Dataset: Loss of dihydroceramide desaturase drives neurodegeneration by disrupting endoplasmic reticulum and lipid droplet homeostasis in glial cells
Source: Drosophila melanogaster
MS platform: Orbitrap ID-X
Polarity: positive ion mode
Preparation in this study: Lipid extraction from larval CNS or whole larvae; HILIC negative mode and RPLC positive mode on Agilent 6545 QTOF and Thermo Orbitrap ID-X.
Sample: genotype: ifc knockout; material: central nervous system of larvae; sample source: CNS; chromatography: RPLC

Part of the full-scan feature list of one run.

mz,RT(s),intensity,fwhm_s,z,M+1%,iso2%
526.432,1523,4.7e5,2,1,29,-
848.515,1523,4.7e5,2,1,45,15
804.489,1523,4.7e5,2,1,47,13
570.458,1523,4.6e5,2,1,30,-
892.542,1523,4.3e5,2,1,51,15
836.594,1523,4.3e5,2,1,44,12
788.479,1523,3.9e5,2,1,39,12
760.463,1523,3.9e5,2,1,45,13
614.484,1523,3.8e5,2,1,31,-
936.568,1523,3.7e5,2,1,55,17
744.453,1523,3.6e5,2,1,41,12
700.427,1523,3.5e5,2,1,41,-
440.358,1523,3.5e5,2,1,23,-
512.416,1523,3.5e5,2,1,26,-
716.437,1523,3.3e5,2,1,42,10
832.505,1523,3.3e5,2,1,44,13
722.506,1523,3.2e5,2,1,35,-
556.442,1523,3.1e5,2,1,28,-
880.620,1523,3.1e5,2,1,45,13
304.300,1523,3.1e5,2,1,19,-
496.421,1523,3.0e5,2,1,27,-
468.390,1523,3.0e5,2,1,28,-
980.594,1523,2.9e5,2,1,53,18
